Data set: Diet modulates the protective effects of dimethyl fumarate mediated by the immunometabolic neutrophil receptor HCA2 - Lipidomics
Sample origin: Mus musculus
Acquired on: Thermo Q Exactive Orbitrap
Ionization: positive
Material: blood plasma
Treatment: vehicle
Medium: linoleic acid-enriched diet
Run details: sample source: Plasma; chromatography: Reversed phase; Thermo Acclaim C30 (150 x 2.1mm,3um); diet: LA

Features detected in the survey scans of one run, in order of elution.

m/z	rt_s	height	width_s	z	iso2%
649.518	1227	4.2e6	11	1	-
1808.487	1227	3.9e6	14	1	-
507.477	1227	2.9e6	11	-	-
1616.401	1227	2.5e6	11	1	-
1803.537	1227	2.5e6	14	1	-
1830.555	1227	2.2e6	11	-	-
1611.444	1227	1.8e6	11	-	-
766.692	1227	1.3e6	14	-	-
752.712	1230	1.7e7	11	1	-
563.503	1230	1.7e7	11	1	-
938.840	1230	1.6e7	11	1	-
865.725	1230	1.3e7	20	1	-
855.744	1230	1.3e7	20	1	21
1728.508	1230	1.1e7	17	-	-
561.487	1230	9.6e6	11	1	-
814.800	1230	9.4e6	11	1	-
787.678	1230	8.1e6	11	1	-
1694.446	1230	8.0e6	11	1	63
1668.427	1230	7.0e6	14	1	72
537.488	1230	6.8e6	11	1	-
535.507	1230	6.3e6	11	-	-
1689.491	1230	5.4e6	11	1	-
892.795	1230	4.6e6	20	1	-
1720.459	1230	4.5e6	11	1	78
591.535	1230	4.1e6	14	-	-
893.700	1230	3.6e6	14	1	-
918.810	1230	2.9e6	33	1	-
1562.380	1230	2.9e6	11	-	-
1583.443	1230	2.8e6	11	-	-
1835.505	1230	2.1e6	11	-	-
936.799	1232	1.5e7	14	1	-
627.534	1232	1.2e7	17	1	-
1077.932	1232	9.1e6	17	1	-
709.670	1232	6.5e6	11	-	-
1051.918	1232	5.6e6	17	1	-
1746.472	1232	4.4e6	11	-	-
565.519	1232	4.0e6	14	-	-
1715.502	1232	3.8e6	14	1	90
778.729	1232	3.6e6	11	-	-
439.377	1232	2.3e6	11	-	-
866.780	1232	1.6e6	11	-	-
882.761	1235	1.5e7	14	-	-
1812.515	1235	1.3e7	11	1	-
1760.484	1235	1.2e7	14	1	-
834.822	1235	7.7e6	11	-	-
1833.576	1235	5.0e6	22	-	-
1741.518	1235	4.8e6	11	-	-
919.715	1235	4.6e6	11	-	-
963.819	1235	2.4e6	17	-	-
1703.503	1238	1.5e7	11	1	-
1639.472	1238	1.4e7	17	-	-
1691.501	1238	1.1e7	14	1	-
921.717	1238	4.4e6	19	-	-
832.747	1241	1.1e7	14	-	-
850.860	1241	5.3e6	11	-	-
575.458	1241	2.7e6	13	-	-
339.288	1241	2.4e6	35	-	-
1606.414	1244	1.0e7	19	-	-
1576.449	1244	8.0e6	11	-	-
522.460	1244	6.1e6	13	-	-
805.727	1244	5.0e6	11	-	-
495.440	1246	1.8e7	19	1	-
801.694	1246	1.6e7	19	1	-
1782.554	1246	1.5e7	19	-	-
1808.572	1246	8.8e6	16	-	-
651.533	1246	6.0e6	11	1	-
313.273	1246	1.1e6	13	-	-
955.768	1249	1.0e7	36	1	-
916.811	1249	5.7e6	13	-	-
886.857	1249	5.2e6	14	1	-
1002.848	1252	1.7e7	11	1	23
1668.507	1252	1.6e7	8	-	-
938.816	1252	1.2e7	16	1	-
1673.463	1252	1.0e7	11	-	-
868.848	1252	7.4e6	11	1	-
696.687	1252	6.8e6	11	-	-
1646.447	1252	4.5e6	11	-	-
860.841	1252	3.4e6	11	-	-
1788.520	1254	1.8e7	11	1	79
966.870	1254	1.4e7	11	-	-
884.779	1254	1.4e7	11	-	-
909.790	1254	1.4e7	8	1	-
893.758	1254	1.2e7	11	-	-
537.488	1254	1.2e7	11	-	-
930.828	1254	1.2e7	11	-	-
842.729	1254	7.7e6	11	-	-
894.860	1254	5.3e6	14	-	-
964.832	1254	4.3e6	11	-	-
912.871	1254	4.2e6	11	-	-
467.409	1257	8.1e6	11	-	-
806.761	1257	6.5e6	14	1	-
1639.503	1257	6.1e6	13	-	-
815.710	1257	3.7e6	11	-	-
920.826	1257	2.5e6	19	-	-
1769.548	1260	1.4e7	27	1	-
1792.550	1260	1.3e7	19	-	-
1573.385	1260	1.3e7	10	-	-
937.871	1260	9.5e6	11	1	-
1613.493	1260	6.8e6	13	1	-
876.663	1263	1.2e7	10	-	-
851.875	1266	1.1e7	10	-	-
878.897	1266	9.6e6	13	-	-
1079.945	1266	4.0e6	30	1	-
829.726	1268	1.2e7	16	-	-
885.788	1268	9.0e6	21	-	-
1813.609	1268	3.7e6	16	-	-
830.730	1270	1.1e7	10	-	-
1528.325	1270	1.1e7	11	1	-
1311.171	1270	9.4e6	10	1	-
1497.356	1270	8.8e6	8	1	55
1794.560	1270	7.5e6	18	-	-
655.566	1270	6.6e6	11	-	-
870.863	1270	5.7e6	11	1	-
1503.316	1270	4.5e6	10	-	-
888.874	1270	3.2e6	11	-	-
914.889	1270	3.1e6	21	-	-
1020.916	1273	1.4e7	14	1	-
617.550	1273	1.0e7	11	1	-
994.901	1273	7.4e6	11	-	-
1576.403	1273	5.5e6	16	-	-
750.733	1273	4.1e6	11	-	-
1047.933	1273	3.9e6	11	-	-
1072.948	1273	3.1e6	11	-	-
724.717	1276	1.6e7	11	-	-
2041.743	1276	1.5e7	11	1	-
869.757	1276	1.2e7	11	-	-
959.804	1276	9.8e6	11	1	-
565.518	1276	9.2e6	14	1	-
985.820	1276	3.5e6	11	-	-
495.440	1279	1.7e7	11	1	-
834.791	1279	1.6e7	14	1	-
1481.360	1279	1.4e7	11	1	63
467.409	1279	1.1e7	11	1	-
535.508	1279	1.0e7	11	-	-
942.848	1279	9.2e6	16	1	-
791.749	1279	9.2e6	11	-	-
1006.880	1279	8.9e6	14	1	-
589.554	1279	4.2e6	11	-	-
839.748	1279	2.7e6	14	-	-
522.460	1279	2.5e6	30	-	-
1553.408	1281	1.2e7	14	-	-
945.862	1281	8.6e6	27	-	-
887.805	1281	8.1e6	11	-	-
723.595	1281	3.5e6	8	-	-
924.804	1281	1.8e6	28	-	-
961.816	1284	5.4e6	22	1	-
1287.169	1284	2.8e6	14	1	-
1048.947	1287	1.1e7	16	1	-
982.875	1287	1.0e7	25	1	-
1074.963	1287	7.7e6	16	1	-
1100.978	1287	2.7e6	11	1	-
663.454	1287	1.2e6	84	-	-
257.226	1289	7.2e6	16	1	-
259.242	1289	6.5e6	14	-	-
1942.717	1289	5.4e6	19	1	-
2536.332	1289	5.2e6	11	-	-
299.273	1289	4.0e6	19	-	-
737.695	1289	3.7e6	11	-	-
1008.894	1289	3.3e6	16	1	-
1298.177	1292	1.6e7	11	1	60
1194.113	1292	1.5e7	11	1	-
1220.128	1292	1.4e7	11	1	51
287.273	1292	1.3e7	17	1	-
778.764	1292	7.0e6	11	-	-
2561.342	1292	6.8e6	11	1	-
273.257	1292	6.6e6	16	-	-
313.288	1292	6.5e6	25	-	-
923.804	1292	3.2e6	14	-	-
285.257	1292	2.7e6	16	-	-
261.257	1292	2.4e6	11	-	-
271.241	1292	2.3e6	8	-	-
886.821	1292	1.1e6	14	-	-
752.748	1295	1.5e7	11	1	-
1989.800	1295	1.5e7	11	1	-
1043.952	1295	1.3e7	14	1	34
675.607	1295	1.3e7	14	1	13
1969.740	1295	8.9e6	14	-	-
944.862	1295	5.6e6	25	-	-
719.652	1295	5.3e6	14	-	-
535.544	1295	4.4e6	22	-	-
1242.114	1295	4.3e6	14	1	-
1864.662	1295	3.8e6	11	1	-
897.788	1295	3.4e6	14	1	-
507.513	1295	2.6e6	25	-	-
2566.299	1295	1.7e6	11	-	-
495.441	1298	1.6e7	14	1	-
1459.375	1298	1.5e7	8	1	-
793.762	1298	1.4e7	11	1	-
866.817	1298	1.4e7	14	1	22
1485.392	1298	1.1e7	11	1	72
523.472	1298	1.1e7	14	1	-
819.779	1298	1.1e7	11	1	-
1372.189	1298	8.0e6	11	1	59
1900.759	1298	6.8e6	11	-	-
659.598	1298	6.5e6	19	-	-
521.456	1298	6.2e6	14	-	-
867.778	1298	6.2e6	14	1	-
383.367	1298	4.8e6	17	-	-
617.586	1298	4.6e6	28	1	-
1996.765	1298	3.8e6	11	-	-
